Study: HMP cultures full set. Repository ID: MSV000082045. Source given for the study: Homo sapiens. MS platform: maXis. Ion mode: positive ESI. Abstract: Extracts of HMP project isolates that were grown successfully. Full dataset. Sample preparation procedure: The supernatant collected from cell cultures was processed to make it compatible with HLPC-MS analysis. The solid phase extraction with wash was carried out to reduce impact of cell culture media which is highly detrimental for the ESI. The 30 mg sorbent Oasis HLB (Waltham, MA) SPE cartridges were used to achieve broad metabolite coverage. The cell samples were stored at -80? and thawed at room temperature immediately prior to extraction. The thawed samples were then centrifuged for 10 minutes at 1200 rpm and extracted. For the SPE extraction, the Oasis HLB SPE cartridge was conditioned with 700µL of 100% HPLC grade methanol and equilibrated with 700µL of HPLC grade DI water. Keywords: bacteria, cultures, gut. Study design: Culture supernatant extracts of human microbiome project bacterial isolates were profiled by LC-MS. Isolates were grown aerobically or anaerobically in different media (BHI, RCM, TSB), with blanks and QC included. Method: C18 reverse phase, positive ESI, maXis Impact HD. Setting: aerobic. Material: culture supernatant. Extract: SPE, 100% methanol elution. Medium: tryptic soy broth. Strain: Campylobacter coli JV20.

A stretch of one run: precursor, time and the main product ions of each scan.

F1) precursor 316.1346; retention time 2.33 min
VERY STRONG (70-100%): 272.1081. STRONG (30-70%): 229.1311. MEDIUM (10-30%): 104.0366 112.0705 183.1040 188.0733 200.1283 213.0629 227.0894 273.1101. WEAK (0-10%): 84.0289 102.0372 115.0695 120.0630 129.0827 130.0317 140.0652 141.0827 157.0898 183.1288 185.0706 202.0715 209.0802 212.0800 230.1350 240.1097 255.0843 292.1350.

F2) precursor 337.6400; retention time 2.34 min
VERY STRONG (70-100%): 143.0970 244.0995. MEDIUM (10-30%): 130.0296 136.0550 147.0551 171.0902 227.0751 233.1005 245.1015 261.0918. WEAK (0-10%): 84.0269 86.0792 115.0672 144.0998 202.0940 234.1018 246.1045 268.1335.

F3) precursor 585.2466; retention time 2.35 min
VERY STRONG (70-100%): 344.1355. MEDIUM (10-30%): 86.0776 199.0789 227.0706 242.1161 345.1380. WEAK (0-10%): 131.0954 183.0857 208.0688 225.0916 229.0861 247.0939 346.1409 585.2463.

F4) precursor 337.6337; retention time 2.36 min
VERY STRONG (70-100%): 244.0941. STRONG (30-70%): 143.0937. MEDIUM (10-30%): 86.0771 110.0502 130.0276 136.0535 147.0521 171.0856 227.0701 233.0941 244.1330 245.0965. WEAK (0-10%): 84.0271 84.0621 102.0361 115.0659 116.0498 120.0602 129.0802 144.0940 147.0882 169.1092 198.1000 226.0971 226.1232 240.0972 261.0876 268.1302.

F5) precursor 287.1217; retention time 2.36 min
VERY STRONG (70-100%): 116.0488. STRONG (30-70%): 142.0743 214.0997. MEDIUM (10-30%): 86.0788 120.0584 169.0838 186.1045 215.0999. WEAK (0-10%): 82.0470 88.0239 93.0255 98.0393 106.0312 111.0693 112.0667 113.0497 115.0661 117.0530 127.0629 155.0599 157.0878 170.0807 175.0612 197.0720 217.0564 217.1019 245.0909 278.1209.

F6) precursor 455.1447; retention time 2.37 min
VERY STRONG (70-100%): 229.0816. STRONG (30-70%): 102.0327 181.0669 183.0822 209.0578 338.0836. MEDIUM (10-30%): 84.0238 118.0615 247.0901 409.1451. WEAK (0-10%): 86.0758 103.0368 182.0701 184.0828 191.0497 201.0925 210.0612 211.0717 230.0845 248.0934 310.0927 339.0860 344.1264 391.1415 437.1323 455.1472.

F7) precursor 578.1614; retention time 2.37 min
VERY STRONG (70-100%): 127.0620. STRONG (30-70%): 175.0602 203.0513 332.0758 376.1123 447.0857 575.1946. MEDIUM (10-30%): 86.0755 104.0304 120.0561 132.0765 201.0909 217.0450 245.0395 245.0887 247.0910 331.1105 358.1063 428.1496 448.0914 578.1614. WEAK (0-10%): 102.0330 188.0427 199.0362 217.0978 227.0295 233.0586 576.2028.

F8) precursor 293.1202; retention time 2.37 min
VERY STRONG (70-100%): 86.0758 242.1122. STRONG (30-70%): 84.0243 102.0326 131.0938. MEDIUM (10-30%): 118.0625 183.0837 199.0766 208.0673 214.1207 225.0859 227.0649 229.0836. WEAK (0-10%): 84.0570 130.0238 152.0805 156.0814 163.0604 169.1048 180.0721 181.0685 197.0948 209.0574 226.0857 228.0735 243.1120 244.1127 280.1182.

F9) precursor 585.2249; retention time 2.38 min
VERY STRONG (70-100%): 344.1227. MEDIUM (10-30%): 86.0744 242.1073 345.1250. WEAK (0-10%): 131.0903 183.0781 199.0714 208.0596 225.0836 227.0623 229.0771 585.2250.

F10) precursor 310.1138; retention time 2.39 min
VERY STRONG (70-100%): 104.0287 244.1223. MEDIUM (10-30%): 84.0591 120.0552 129.0752 130.0581 147.0836 217.0950 226.1144 245.0906 245.1031. WEAK (0-10%): 105.0309 106.0244 181.0656 199.0804 201.0685 246.0888 279.0663 286.1152 300.1201 310.1124.

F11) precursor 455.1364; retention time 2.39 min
VERY STRONG (70-100%): 229.0778. STRONG (30-70%): 102.0311 181.0630 183.0791 209.0539 338.0776. MEDIUM (10-30%): 84.0227 118.0599 201.0868 247.0850 409.1386. WEAK (0-10%): 86.0754 103.0331 184.0833 199.0725 207.0628 210.0566 211.0661 227.0577 230.0802 243.0932 248.0876 310.0862 339.0765 344.1137 391.1364 437.1334 455.1378.

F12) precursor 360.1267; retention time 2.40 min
VERY STRONG (70-100%): 229.1092. STRONG (30-70%): 360.1268. MEDIUM (10-30%): 104.0273 201.0648 229.0544 230.1117. WEAK (0-10%): 86.0724 181.0602 217.0900 245.0805 263.0893.

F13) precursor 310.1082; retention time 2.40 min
VERY STRONG (70-100%): 104.0270 244.1178. MEDIUM (10-30%): 84.0577 120.0524 147.0796 217.0903 245.0991 245.1182. WEAK (0-10%): 86.0727 105.0310 106.0221 110.0460 116.0429 129.0726 130.0566 199.0771 226.1120 245.0836 246.1225 251.0694 279.0622 286.1090 300.1147.

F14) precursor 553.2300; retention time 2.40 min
VERY STRONG (70-100%): 244.0815 553.2302. STRONG (30-70%): 245.0660. MEDIUM (10-30%): 147.0439 183.1119 211.1013. WEAK (0-10%): 86.0722 120.0526 130.0201 136.0450 148.0470 169.0989 227.0585 246.0709 283.0871 310.1538 311.1574 343.1302 440.1675.

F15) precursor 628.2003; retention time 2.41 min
VERY STRONG (70-100%): 415.1333. MEDIUM (10-30%): 284.0639 416.1360. WEAK (0-10%): 127.0551 141.0683 155.0455 186.0823 187.0297 197.0849 214.0721 243.0813 302.0701 397.1252 417.1377 497.1319 628.2002.

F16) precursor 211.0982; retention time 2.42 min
VERY STRONG (70-100%): 211.0983. MEDIUM (10-30%): 86.0712. WEAK (0-10%): 85.0251 94.0033 98.0324 101.0756 110.0323 114.0623 125.0340 126.0480 127.0570 138.0736 138.0956 139.0965 153.0315 154.0367 155.0397 155.0994 155.1185 183.1086 184.1090.

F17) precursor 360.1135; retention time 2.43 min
VERY STRONG (70-100%): 229.1016. STRONG (30-70%): 86.0694. MEDIUM (10-30%): 104.0228 200.0918 201.0583 217.0831 228.0822 229.0510 230.1037 245.0717 360.1110. WEAK (0-10%): 87.0285 116.0392 120.0481 132.0669 141.0643 155.0812 181.0501 183.0690 187.0654 197.0771 212.0400 218.0862 246.0873 247.0691 263.0785 296.1323 342.1244.

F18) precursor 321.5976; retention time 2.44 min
VERY STRONG (70-100%): 143.0779. STRONG (30-70%): 84.0167 86.0679 226.0622. MEDIUM (10-30%): 115.0532 118.0514 171.0695 183.0666 198.0742 229.0609. WEAK (0-10%): 101.0401 102.0244 116.0581 120.0482 121.0501 129.0305 144.0797 157.0899 166.0424 172.0672 195.0293 199.0753 227.0625 230.0551 241.0211 243.0874 244.0977 310.0635.

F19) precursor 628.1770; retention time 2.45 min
VERY STRONG (70-100%): 415.1173. MEDIUM (10-30%): 155.0400 284.0533 416.1212. WEAK (0-10%): 127.0505 132.0644 136.0382 141.0628 186.0754 187.0236 197.0795 214.0628 243.0732 244.0698 245.0528 256.0664 417.1242 497.1190 628.1783.

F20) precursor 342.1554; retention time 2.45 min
VERY STRONG (70-100%): 229.0970. MEDIUM (10-30%): 86.0682 211.0902 230.1001 342.1552. WEAK (0-10%): 183.1014.

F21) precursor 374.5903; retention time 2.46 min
VERY STRONG (70-100%): 244.1004. STRONG (30-70%): 86.0668 167.0345 185.0410 233.0323. MEDIUM (10-30%): 84.0160 84.0509 102.0219 104.0183 120.0446 129.0648 130.0481 132.0623 147.0689 215.0269 215.0829 217.0755 242.0853 243.0737 245.0866. WEAK (0-10%): 131.0801 168.0197 168.0390 199.1207 226.0899 234.0354 243.0156 340.0451.

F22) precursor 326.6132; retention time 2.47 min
VERY STRONG (70-100%): 244.0594. STRONG (30-70%): 86.0648 185.1100. MEDIUM (10-30%): 130.0085 147.0311 169.0826 197.0709 213.0979 227.0369 245.0622 310.1249. WEAK (0-10%): 84.0132 101.0356 115.0495 183.0956 186.1132 191.0900 198.0698 211.0822 311.1267.

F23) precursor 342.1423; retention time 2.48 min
VERY STRONG (70-100%): 229.0888. MEDIUM (10-30%): 86.0649 183.0951 211.0833 230.0914 342.1427.

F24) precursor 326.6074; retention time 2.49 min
VERY STRONG (70-100%): 244.0546. STRONG (30-70%): 86.0635 185.1068. MEDIUM (10-30%): 130.0063 147.0282 169.0795 197.0668 213.0937 227.0335 310.1196. WEAK (0-10%): 84.0115 101.0341 115.0454 170.0821 183.0929 186.1098 191.0876 198.0680 211.0776 214.0974 245.0577 311.1234.

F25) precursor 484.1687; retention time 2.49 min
VERY STRONG (70-100%): 272.0776. STRONG (30-70%): 215.0724 484.1689. MEDIUM (10-30%): 86.0632 127.0437 136.0305 155.0312 185.1062 213.0948 385.1288. WEAK (0-10%): 116.0294 211.0800 216.0758 226.0891 233.0565 254.0704 255.0544 261.0441 270.0981 273.0819 279.0464 376.0729 395.1118 438.1778 466.1631.

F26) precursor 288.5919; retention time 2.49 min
VERY STRONG (70-100%): 110.0324 116.0302. STRONG (30-70%): 223.0870 251.0740. MEDIUM (10-30%): 86.0634 178.0775. WEAK (0-10%): 83.0279 87.0657 93.0087 95.0252 111.0348 117.0332 138.0207 161.0575 179.0801 183.0916 206.0655 211.0806 224.0895 252.0772.

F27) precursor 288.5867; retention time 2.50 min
VERY STRONG (70-100%): 110.0302 116.0281. STRONG (30-70%): 86.0616 223.0826 251.0694. MEDIUM (10-30%): 178.0743. WEAK (0-10%): 83.0258 95.0227 111.0327 117.0310 138.0184 161.0541 183.0882 206.0611 211.0748 224.0852 252.0716.

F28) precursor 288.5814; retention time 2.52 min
VERY STRONG (70-100%): 110.0282 116.0259. STRONG (30-70%): 223.0788 251.0643. MEDIUM (10-30%): 86.0602 178.0709. WEAK (0-10%): 83.0243 87.0636 93.0064 95.0206 111.0306 117.0289 138.0158 161.0508 179.0734 206.0573 211.0703 224.0819 252.0668.

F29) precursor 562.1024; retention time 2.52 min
VERY STRONG (70-100%): 229.0760. MEDIUM (10-30%): 104.0116 185.0272 230.0792 360.0734. WEAK (0-10%): 130.0372 141.0142 157.0406 175.0459 203.0324 316.0254 334.0320 361.0768 562.1028.

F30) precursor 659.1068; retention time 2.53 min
VERY STRONG (70-100%): 245.0256. STRONG (30-70%): 489.0618. MEDIUM (10-30%): 217.0544 246.0280 415.0874 490.0640 659.1069. WEAK (0-10%): 120.0330 141.0475 143.0627 169.0346 171.0490 218.0578 268.0692 387.1020 388.1075 392.0446 416.0904 491.0678 512.1054 556.0776 560.0728 595.1100 657.0887.

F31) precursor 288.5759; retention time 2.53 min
VERY STRONG (70-100%): 110.0260 116.0242. STRONG (30-70%): 86.0585 223.0748 251.0612. MEDIUM (10-30%): 178.0679. WEAK (0-10%): 81.0090 82.0153 83.0213 93.0041 95.0206 111.0307 117.0278 120.0320 138.0121 161.0460 179.0712 183.0786 206.0535 211.0668 219.0282 224.0774 233.0589 252.0618.

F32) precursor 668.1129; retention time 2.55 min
VERY STRONG (70-100%): 440.0864. STRONG (30-70%): 212.0218 229.0674. MEDIUM (10-30%): 167.0158 201.0456 441.0896 668.1113. WEAK (0-10%): 86.0564 125.0193 184.0364 195.0012 213.0245 230.0708 239.0482 267.0339 309.0305 326.0504 343.0707 423.0669 442.0911 651.0926.

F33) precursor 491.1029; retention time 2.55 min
VERY STRONG (70-100%): 229.0675. MEDIUM (10-30%): 136.0205 230.0705. WEAK (0-10%): 86.0573 116.0209 120.0300 137.0225 183.0764 199.0305 200.0615 217.0487 227.0162 235.0548 245.0366 247.0376 263.0409 344.0528 374.0298.

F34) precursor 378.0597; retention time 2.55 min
VERY STRONG (70-100%): 86.0571 212.0219 229.0673. MEDIUM (10-30%): 87.0141 116.0210 132.0483 147.0160 156.9967 167.0159 173.0620 175.0022 183.0810 184.0370 201.0472 202.9892 244.0358 263.0411 290.0353 309.0349 316.0295. WEAK (0-10%): 115.0390 120.0310 187.0732 195.0055 211.0641 230.0705 233.0751 239.0508.

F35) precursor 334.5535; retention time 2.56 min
VERY STRONG (70-100%): 201.0424. STRONG (30-70%): 86.0552 212.0179 229.0643. MEDIUM (10-30%): 141.0422 156.0374 167.0140 184.0336. WEAK (0-10%): 87.9977 96.0353 115.0365 120.0275 122.0060 125.0163 132.0453 139.0275 166.0167 183.0386 183.0741 194.9990 202.0439 213.0204 229.0242 230.0658 239.0462 264.0316 309.0278 326.0421.

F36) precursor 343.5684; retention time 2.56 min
VERY STRONG (70-100%): 229.0635. STRONG (30-70%): 142.0376 214.0444. MEDIUM (10-30%): 112.0374 120.0285 127.0307 156.0304 169.0380 186.0601 197.0237 230.0658 311.0612. WEAK (0-10%): 86.0563 113.0206 115.0354 116.0187 140.0243 155.0164 157.0421 183.0749 185.0889 201.0408 215.0480 216.0474 217.0479 243.0349 294.0446 310.0775.

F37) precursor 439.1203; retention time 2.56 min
VERY STRONG (70-100%): 326.0802. STRONG (30-70%): 183.0747 211.0598 229.0636 439.1202. MEDIUM (10-30%): 86.0552 327.0828. WEAK (0-10%): 98.0149 116.0192 120.0282 126.0006 155.0882 184.0766 195.0354 212.0176 212.0605 215.0528 230.0657 308.0749.

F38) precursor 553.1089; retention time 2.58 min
VERY STRONG (70-100%): 326.0733. MEDIUM (10-30%): 200.0554 229.0589 327.0755. WEAK (0-10%): 86.0536 141.0399 155.0501 228.0387 230.0611 325.0530.

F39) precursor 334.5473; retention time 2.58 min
VERY STRONG (70-100%): 86.0541 201.0385 212.0148. STRONG (30-70%): 229.0599. MEDIUM (10-30%): 110.0210 116.0166 120.0252 125.0127 143.0544 156.0344 167.0095 184.0287 194.9917 202.0376 213.0167 230.0593. WEAK (0-10%): 87.9948 132.0392 141.0416 165.9886 183.0761 185.0306 220.0130 227.0049 229.0194 239.0422 264.0288 309.0189.

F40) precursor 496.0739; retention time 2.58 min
VERY STRONG (70-100%): 351.0588. STRONG (30-70%): 266.0038. MEDIUM (10-30%): 183.0711 215.0485 352.0605 379.0423. WEAK (0-10%): 86.0534 141.0038 143.0550 168.9893 171.0391 182.9986 184.0756 211.0563 238.0195 267.0053 328.0880 353.0653 380.0417 450.0875 478.0685 496.0715.

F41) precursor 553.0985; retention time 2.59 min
VERY STRONG (70-100%): 326.0676. MEDIUM (10-30%): 200.0518 229.0547 327.0704. WEAK (0-10%): 86.0518 141.0378 155.0479 228.0349 230.0571 325.0490 328.0728.

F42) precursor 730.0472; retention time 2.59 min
VERY STRONG (70-100%): 730.0474. MEDIUM (10-30%): 217.0389 244.0600. WEAK (0-10%): 84.0374 86.0530 120.0240 129.0427 130.0250 147.0458 155.0110 167.0063 183.0681 209.0370 214.9910 215.0437 218.0426 226.0581 229.0561 242.9751 245.0240 245.0638 256.9821 339.9857 376.0613 391.0662 484.0739 488.0798 728.0904.

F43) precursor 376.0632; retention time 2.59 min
VERY STRONG (70-100%): 229.0555. STRONG (30-70%): 120.0237 376.0628. MEDIUM (10-30%): 217.0378 245.0238. WEAK (0-10%): 86.0526 98.0113 103.0054 121.0280 132.0396 147.0086 169.0594 171.0717 183.0699 185.0826 230.0581 244.0242 246.0256 263.0276.

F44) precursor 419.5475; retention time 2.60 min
VERY STRONG (70-100%): 230.0129. STRONG (30-70%): 337.0782. MEDIUM (10-30%): 155.0118 183.0669 212.9942 217.0388 231.0158 245.0224 365.0609 399.0318. WEAK (0-10%): 86.0516 116.0152 120.0243 127.0268 132.9993 138.0638 218.0393 252.0252 302.0177 338.0804 366.0664 400.0342.

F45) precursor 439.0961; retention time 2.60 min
VERY STRONG (70-100%): 211.0479 439.0958. STRONG (30-70%): 183.0647 324.0833 326.0619. MEDIUM (10-30%): 86.0506 116.0133 229.0507 325.0857. WEAK (0-10%): 98.0100 125.9937 184.0674 212.0504 213.0602 230.0531 296.1012 327.0648.

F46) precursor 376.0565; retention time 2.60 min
VERY STRONG (70-100%): 229.0509. STRONG (30-70%): 120.0217 376.0558. MEDIUM (10-30%): 217.0353 230.0538 245.0171. WEAK (0-10%): 86.0507 116.0134 121.0237 171.0679 183.0661 218.0394 244.0222 246.0198.

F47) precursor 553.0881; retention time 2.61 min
VERY STRONG (70-100%): 326.0614. MEDIUM (10-30%): 200.0472 229.0505 263.0203 327.0646 360.0300. WEAK (0-10%): 86.0503 98.0095 141.0348 155.0443 183.0287 228.0302 230.0535 325.0418 328.0652 438.0410 553.0842.

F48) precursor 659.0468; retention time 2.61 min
VERY STRONG (70-100%): 659.0458. STRONG (30-70%): 344.0279. MEDIUM (10-30%): 120.0220 141.0348 169.0187 199.0170 226.9998 229.0150 491.0312 657.0294. WEAK (0-10%): 86.0488 170.0196 183.0282 217.0350 230.0160 245.0108 247.0183 298.0220 316.0235 326.0255 345.0292 374.0039 413.0345 489.0173 492.0328 542.0175 556.0268 588.0393.

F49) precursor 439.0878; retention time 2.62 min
VERY STRONG (70-100%): 211.0436 439.0880. STRONG (30-70%): 86.0489 183.0614 229.0460 324.0777 326.0559. MEDIUM (10-30%): 116.0111. WEAK (0-10%): 98.0073 125.9916 184.0650 185.0742 212.0468 213.0568 230.0507 296.0936 325.0797 327.0581.

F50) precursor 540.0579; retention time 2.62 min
VERY STRONG (70-100%): 200.0439 215.0368. MEDIUM (10-30%): 86.0488 155.0427 183.0606 216.0392 228.0256. WEAK (0-10%): 98.0078 125.9914 141.0329 167.0379 169.0520 183.0257 195.0201 201.0458 211.0433 229.0459 230.0038 294.0432 308.0537 316.0382 325.0356 391.0537 409.0518 418.0489 426.0710 537.0552 538.0560.

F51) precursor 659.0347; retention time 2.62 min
VERY STRONG (70-100%): 659.0339. STRONG (30-70%): 344.0216. MEDIUM (10-30%): 120.0192 141.0322 169.0151 199.0117 226.9942 229.0096 491.0224 657.0189. WEAK (0-10%): 86.0496 116.0110 121.0232 183.0240 217.0307 229.0459 245.0013 247.0119 298.0143 316.0174 326.0188 345.0233 373.9973 489.0108 492.0231 556.0204 588.0317 595.0463.
